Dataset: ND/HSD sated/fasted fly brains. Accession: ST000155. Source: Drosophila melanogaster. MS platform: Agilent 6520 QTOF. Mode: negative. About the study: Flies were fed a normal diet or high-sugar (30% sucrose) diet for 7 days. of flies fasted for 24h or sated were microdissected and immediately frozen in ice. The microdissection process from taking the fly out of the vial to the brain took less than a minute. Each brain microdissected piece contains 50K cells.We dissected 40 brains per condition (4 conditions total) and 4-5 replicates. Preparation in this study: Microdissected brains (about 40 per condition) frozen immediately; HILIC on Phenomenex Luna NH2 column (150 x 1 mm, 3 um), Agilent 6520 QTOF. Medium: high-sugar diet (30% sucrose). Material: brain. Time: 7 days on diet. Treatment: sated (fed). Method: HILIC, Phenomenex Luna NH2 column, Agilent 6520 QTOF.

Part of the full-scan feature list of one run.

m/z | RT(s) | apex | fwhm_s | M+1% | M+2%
234.914 | 1207 | 2.3e4 | 19 | - | -
252.924 | 1207 | 1.2e4 | 19 | - | -
294.882 | 1207 | 8.1e3 | 16 | 12 | -
390.867 | 1207 | 6.3e3 | 18 | 23 | -
372.858 | 1207 | 6.2e3 | 18 | - | -
338.887 | 1207 | 4.4e3 | 20 | - | -
476.829 | 1207 | 3.6e3 | 19 | 35 | -
272.871 | 1207 | 3.3e3 | 37 | - | -
312.891 | 1208 | 1.6e4 | 17 | - | -
330.897 | 1208 | 6.5e3 | 20 | 15 | -
232.919 | 1208 | 5.2e3 | 10 | - | -
408.878 | 1208 | 3.1e3 | 18 | - | -
398.855 | 1208 | 3.0e3 | 13 | 28 | -
416.863 | 1208 | 2.8e3 | 12 | - | -
291.083 | 1210 | 1.1e4 | 17 | 15 | 3
165.019 | 1214 | 1.8e5 | 21 | 9 | 1
187.000 | 1214 | 3.3e3 | 11 | - | -
121.030 | 1215 | 2.2e5 | 20 | 8 | 1
77.040 | 1215 | 1.4e4 | 18 | 8 | -
386.032 | 1218 | 7.1e3 | 8 | 19 | 14
611.144 | 1223 | 4.4e4 | 9 | 26 | 13
305.067 | 1223 | 5.5e3 | 8 | 29 | -
633.125 | 1223 | 4.8e3 | 9 | 35 | 16
649.098 | 1223 | 3.2e3 | 9 | 22 | 23
350.858 | 1224 | 4.8e3 | 11 | - | -
306.075 | 1224 | 3.4e3 | 14 | 15 | -
272.882 | 1225 | 1.4e4 | 10 | 19 | 20
194.907 | 1225 | 1.4e4 | 11 | - | -
116.928 | 1225 | 3.0e3 | 8 | 10 | -
643.116 | 1229 | 4.9e3 | 9 | 30 | 25
294.885 | 1234 | 3.0e3 | 53 | - | -
362.050 | 1237 | 1.9e4 | 10 | 15 | 3
194.929 | 1243 | 3.1e3 | 6 | - | -
194.936 | 1255 | 3.5e3 | 7 | - | -
194.934 | 1260 | 3.4e3 | 10 | - | -
348.041 | 1263 | 3.7e3 | 10 | 24 | -
347.040 | 1264 | 3.2e4 | 9 | 14 | 3
502.994 | 1264 | 5.3e3 | 9 | 20 | -
425.016 | 1264 | 3.2e3 | 9 | - | -
982.997 | 1273 | 3.4e3 | 193 | - | -
